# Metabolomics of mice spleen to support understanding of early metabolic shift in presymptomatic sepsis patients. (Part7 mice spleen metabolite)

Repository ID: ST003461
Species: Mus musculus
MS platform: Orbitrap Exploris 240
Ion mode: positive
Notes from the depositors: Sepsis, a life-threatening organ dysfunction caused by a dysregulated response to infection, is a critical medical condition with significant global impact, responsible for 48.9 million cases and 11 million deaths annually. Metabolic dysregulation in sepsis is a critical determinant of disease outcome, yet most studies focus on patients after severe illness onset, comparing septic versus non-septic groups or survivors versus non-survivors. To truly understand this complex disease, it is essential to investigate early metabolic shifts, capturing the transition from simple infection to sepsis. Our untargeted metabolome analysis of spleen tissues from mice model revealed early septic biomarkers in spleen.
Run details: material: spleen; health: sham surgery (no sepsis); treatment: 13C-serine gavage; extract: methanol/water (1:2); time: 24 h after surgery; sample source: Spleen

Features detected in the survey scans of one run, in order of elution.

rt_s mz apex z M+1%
319 367.884 1.0e6 3 40
319 455.284 9.1e5 - -
319 375.239 6.8e5 - -
319 331.234 6.7e5 - -
319 367.150 4.6e5 - -
319 218.152 4.0e5 - -
319 749.634 4.0e5 - -
319 317.079 3.8e5 - -
319 402.246 3.4e5 - -
319 199.144 3.4e5 - -
319 603.694 3.3e5 - -
319 509.688 3.2e5 - -
319 469.241 2.8e5 - -
320 723.829 1.7e6 - -
320 724.030 1.4e6 - -
320 724.230 1.2e6 - -
320 274.140 1.1e6 - -
320 192.138 8.8e5 - -
320 518.265 7.1e5 - -
320 161.092 6.3e5 - -
320 430.278 5.7e5 1 32
320 724.432 5.5e5 - -
320 723.629 5.2e5 - -
320 594.851 5.1e5 3 85
320 302.196 5.0e5 - -
320 714.021 4.9e5 - -
320 153.041 4.7e5 - -
320 713.419 4.5e5 - -
320 424.908 4.1e5 - -
320 904.534 4.0e5 2 57
320 450.246 3.9e5 - -
320 749.434 3.6e5 - -
320 603.526 3.2e5 - -
320 749.835 3.1e5 - -
320 425.075 2.9e5 - -
320 509.487 2.8e5 - -
320 359.229 2.7e6 - -
320 292.169 1.8e6 - -
320 388.256 1.6e6 - -
320 539.327 1.5e6 3 94
320 116.071 1.5e6 - -
320 297.108 1.3e6 - -
320 713.820 1.2e6 - -
320 713.620 9.3e5 - -
320 543.998 9.3e5 3 74
320 389.251 7.9e5 - -
320 375.188 6.3e5 - -
320 446.016 6.1e5 - -
320 451.267 5.2e5 - -
320 904.786 4.4e5 - -
320 397.220 4.3e5 - -
320 193.131 4.2e5 - -
320 501.267 4.2e5 - -
320 808.485 3.9e5 - -
320 455.587 3.6e5 - -
320 891.773 3.4e5 2 88
320 312.192 3.4e5 - -
320 891.523 3.1e5 2 146
320 462.785 2.9e5 - -
321 776.462 2.0e6 2 81
321 350.219 1.3e6 1 17
321 130.086 1.1e6 - -
321 572.324 1.0e6 3 101
321 311.124 9.6e5 - -
321 363.753 6.9e5 2 41
321 293.113 6.9e5 - -
321 235.658 5.8e5 - -
321 429.495 5.5e5 2 48
321 385.256 5.4e5 1 23
321 343.198 4.8e5 - -
321 368.073 4.7e5 - -
321 388.734 4.6e5 - -
321 373.256 4.6e5 - -
321 429.745 4.5e5 - -
321 535.820 3.9e5 - -
321 375.260 3.7e5 - -
321 588.371 3.6e5 - -
321 341.182 3.5e5 - -
321 340.198 3.3e5 - -
322 279.134 2.0e6 1 15
322 267.643 1.5e6 - -
322 316.127 1.4e6 - -
322 294.689 1.1e6 - -
322 534.278 1.1e6 - -
322 290.171 9.9e5 - -
322 373.281 9.3e5 - -
322 291.119 8.5e5 - -
322 371.750 5.9e5 - -
322 264.169 5.7e5 - -
322 162.076 5.7e5 - -
322 594.685 5.7e5 3 155
322 389.238 4.2e5 - -
322 548.333 3.5e5 - -
322 312.153 3.1e5 - -
322 275.125 3.0e5 - -
322 527.330 3.0e5 - -
322 692.215 9.1e5 - -
322 584.801 8.7e5 2 75
322 692.416 8.5e5 - -
322 276.180 8.2e5 - -
322 499.238 6.6e5 - -
322 451.787 6.1e5 - -
322 565.761 5.5e5 - -
322 692.616 5.3e5 - -
322 692.817 3.9e5 - -
322 425.238 3.8e5 - -
322 865.268 3.5e5 - -
322 577.014 3.4e5 - -
322 577.181 3.3e5 - -
322 865.018 3.1e5 - -
322 227.103 3.0e5 - -
323 442.277 2.1e6 1 23
323 331.234 1.9e6 - -
323 734.231 4.8e5 - -
323 733.829 4.6e5 - -
323 271.182 4.1e5 - -
323 354.214 3.2e5 - -
324 366.214 1.8e6 1 20
324 490.786 1.8e6 2 54
324 459.256 1.6e6 - -
324 359.241 7.9e5 - -
324 481.238 6.4e5 - -
324 734.030 5.2e5 - -
324 517.262 4.3e5 - -
324 375.235 4.2e5 - -
324 544.301 2.9e5 3 86
324 359.265 2.0e6 - -
324 411.224 2.0e6 2 40
324 485.359 1.4e6 1 30
324 336.711 6.5e5 - -
324 455.262 6.5e5 2 44
324 286.176 4.0e5 - -
324 683.875 2.9e5 2 70
325 278.117 2.0e6 - -
325 407.229 6.6e5 1 23
326 706.623 1.8e6 - -
326 345.250 1.5e6 1 16
326 706.423 1.5e6 - -
326 519.314 1.1e6 - -
326 706.824 1.0e6 - -
326 225.087 9.6e5 - -
326 706.222 9.5e5 1 39
326 393.250 8.6e5 - -
326 161.092 8.4e5 - -
326 707.025 7.9e5 - -
326 696.414 7.1e5 - -
326 337.080 7.1e5 - -
326 144.066 5.8e5 - -
326 243.134 5.5e5 - -
326 882.776 4.7e5 2 80
326 81.033 4.5e5 - -
326 696.012 4.5e5 - -
326 580.345 4.3e5 3 73
326 633.867 3.9e5 2 65
326 870.014 3.8e5 2 84
326 696.815 3.7e5 - -
326 249.123 3.5e5 - -
326 583.284 3.4e5 - -
326 422.914 3.1e5 3 64
326 431.712 3.1e5 - -
326 588.854 2.8e5 3 79
326 659.189 2.7e5 - -
327 820.232 1.9e6 2 74
327 656.587 1.7e6 - -
327 819.980 1.7e6 2 150
327 241.118 1.6e6 - -
327 656.387 1.5e6 - -
327 546.987 1.5e6 3 72
327 298.115 1.3e6 - -
327 391.201 1.2e6 - -
327 656.788 9.8e5 - -
327 656.187 9.4e5 1 24
327 253.107 9.2e5 - -
327 696.213 8.6e5 - -
327 696.614 7.1e5 - -
327 462.756 7.0e5 2 55
327 732.027 5.6e5 - -
327 656.988 5.3e5 - -
327 259.129 4.9e5 - -
327 870.265 4.8e5 - -
327 883.027 4.5e5 - -
327 732.428 4.4e5 - -
327 848.733 4.4e5 2 51
327 732.228 4.2e5 - -
327 914.782 3.4e5 2 69
327 589.021 3.1e5 - -
327 347.193 2.9e5 - -
327 388.256 2.9e5 - -
327 338.171 2.5e6 1 14
327 360.701 1.9e6 - -
327 274.091 8.8e5 - -
327 728.033 7.5e5 - -
327 727.832 6.3e5 - -
327 606.695 5.3e5 3 75
327 728.233 5.1e5 - -
327 728.434 4.5e5 - -
327 495.286 3.8e5 2 69
327 727.632 3.1e5 - -
328 288.203 2.0e6 - -
328 465.292 1.5e6 2 48
328 620.011 6.7e5 3 72
328 512.651 5.8e5 3 114
328 606.862 5.5e5 3 68
328 359.229 4.4e5 - -
328 138.128 4.2e5 - -
328 148.060 3.9e5 - -
328 909.789 3.7e5 - -
328 340.198 1.2e6 - -
328 493.643 9.5e5 3 69
328 553.814 6.3e5 2 49
328 678.062 5.3e5 - -
328 716.623 4.9e5 - -
328 402.235 4.4e5 - -
328 369.545 3.7e5 3 92
328 482.271 3.2e5 - -
329 401.287 7.8e5 - -
329 716.423 6.9e5 - -
329 252.159 5.3e5 - -
329 716.824 3.8e5 - -
329 508.798 2.8e5 - -
330 418.266 2.3e6 - -
330 472.949 1.9e6 3 75
330 320.175 1.9e6 - -
330 310.140 1.7e6 - -
330 199.144 1.4e6 - -
330 355.198 5.9e5 - -
330 581.553 4.1e5 2 116
330 824.978 3.6e5 2 153
330 708.920 1.6e6 2 78
330 389.690 1.5e6 2 52
330 310.175 1.4e6 1 15
330 775.068 9.1e5 3 120
330 196.118 8.2e5 - -
330 567.677 7.7e5 3 93
330 581.803 6.4e5 - -
330 825.228 4.9e5 2 86
330 354.115 4.5e5 - -
330 325.148 4.3e5 - -
330 748.243 4.2e5 - -
330 497.795 4.1e5 2 49
330 778.373 4.1e5 - -
330 663.031 4.1e5 - -
330 279.137 3.9e5 - -
330 434.280 3.6e5 - -
330 934.798 3.4e5 2 112
330 935.050 3.2e5 - -
330 316.187 3.1e5 - -
331 99.044 1.8e6 - -
331 281.053 1.8e6 1 13
331 563.005 1.5e6 3 87
331 157.110 1.4e6 - -
331 470.146 1.0e6 - -
331 387.272 8.1e5 - -
331 788.209 7.3e5 2 61
331 343.022 6.6e5 - -
331 69.034 6.3e5 - -
331 788.458 6.1e5 - -
331 137.087 5.7e5 - -
331 156.104 5.4e5 - -
331 290.171 4.8e5 - -
331 126.118 4.8e5 - -
331 530.954 4.3e5 - -
331 748.042 4.3e5 - -
331 357.250 4.2e5 - -
331 456.293 4.1e5 - -
331 415.221 4.1e5 - -
331 303.166 4.0e5 - -
331 748.443 3.9e5 - -
331 344.182 3.8e5 - -
331 571.001 3.4e5 3 60
331 233.113 3.3e5 - -
331 138.093 3.3e5 - -
331 175.134 3.1e5 - -
331 787.957 3.1e5 - -
331 130.086 3.0e5 - -
331 630.767 2.8e5 - -
332 232.154 2.6e6 - -
332 318.202 9.1e5 - -
332 296.194 7.7e5 - -
332 539.107 6.6e5 - -
332 286.176 5.2e5 - -
332 556.346 4.9e5 3 77
332 359.228 4.6e5 - -
332 359.241 3.8e5 - -
332 187.108 3.3e5 - -
332 334.197 3.1e5 - -
332 711.229 3.0e5 - -
332 689.346 2.9e5 - -
332 710.626 6.9e5 - -
332 276.155 6.0e5 - -
332 298.137 5.2e5 - -
332 506.343 2.8e5 - -
333 260.160 2.2e6 - -
333 227.139 1.9e6 - -
333 134.081 1.8e6 - -
333 251.106 1.7e6 - -
333 565.675 1.6e6 3 76
333 171.113 1.3e6 - -
333 474.304 1.1e6 - -
333 255.132 8.7e5 - -
333 710.425 7.4e5 - -
333 509.314 7.3e5 - -
333 888.031 6.9e5 - -
333 282.142 6.8e5 - -
333 268.127 6.7e5 - -
333 389.251 6.0e5 - -
333 710.827 5.5e5 - -
333 887.780 4.1e5 2 100
333 403.230 3.8e5 - -
333 710.225 3.6e5 - -
334 550.163 2.0e6 1 39
334 131.049 2.0e6 - -
334 385.085 1.3e6 - -
334 634.336 1.3e6 2 69
334 421.256 1.1e6 - -
334 103.054 1.0e6 - -
334 157.097 8.1e5 - -
334 714.235 7.9e5 - -
334 627.174 7.0e5 - -
334 512.775 6.7e5 - -
334 848.008 5.4e5 - -
334 353.216 5.0e5 - -
334 317.182 4.3e5 - -
334 107.049 4.2e5 - -
334 779.740 3.2e5 - -
334 167.083 3.2e5 - -
334 246.145 1.5e6 1 11
334 266.011 1.5e6 1 17
334 390.214 1.5e6 - -
334 697.327 1.1e6 - -
334 350.184 9.8e5 - -
334 373.208 9.4e5 1 25
334 349.167 8.8e5 - -
334 86.183 6.1e5 - -
334 485.308 5.5e5 1 27
334 566.654 5.3e5 3 93
334 86.161 5.1e5 - -
334 86.206 4.0e5 - -
334 184.170 3.3e5 - -
335 373.256 2.0e6 - -
335 247.111 1.7e6 1 14
335 150.058 1.5e6 - -
335 271.109 1.4e6 - -
335 436.256 1.3e6 - -
335 819.245 6.5e5 - -
335 819.445 6.5e5 - -
335 974.551 6.3e5 - -
335 545.810 6.2e5 2 64
335 72.081 6.0e5 - -
335 819.647 6.0e5 - -
335 639.383 5.7e5 1 54
335 972.560 4.9e5 2 73
335 86.139 4.5e5 - -
335 974.301 4.3e5 2 181
335 819.045 3.9e5 - -
335 787.031 3.6e5 - -
335 972.310 3.5e5 2 116
335 107.702 3.5e5 - -
335 783.238 3.4e5 - -
335 107.674 3.1e5 - -
336 646.540 2.4e6 - -
336 646.373 2.1e6 3 75
336 780.042 1.5e6 - -
336 786.230 1.3e6 - -
336 779.843 1.3e6 - -
336 778.250 1.2e6 - -
336 778.450 1.2e6 - -
336 786.431 1.0e6 - -
336 646.206 9.2e5 1 31
336 786.631 9.2e5 - -
336 780.243 9.1e5 - -
336 320.195 8.9e5 2 32
336 778.651 8.3e5 - -
336 646.875 8.2e5 - -
336 778.851 6.1e5 - -
336 786.830 5.3e5 - -
336 779.643 5.3e5 - -
336 730.635 4.9e5 - -
336 522.649 4.8e5 - -
336 780.444 4.4e5 - -
336 551.661 4.4e5 3 73
336 780.647 4.3e5 - -
336 913.292 4.1e5 - -
336 86.228 4.0e5 - -
336 304.151 3.8e5 - -
336 393.249 3.6e5 - -
336 731.037 3.5e5 - -
336 384.772 3.3e5 - -
336 509.306 1.7e6 1 23
336 213.160 1.4e6 - -
336 393.733 1.1e6 - -
336 310.174 1.1e6 - -
336 602.388 6.3e5 - -
336 417.246 5.8e5 - -
336 562.315 5.0e5 - -
336 730.836 4.0e5 - -
336 913.042 3.1e5 - -
336 594.347 2.8e5 3 80
337 801.051 2.1e6 - -
337 406.201 1.7e6 2 41
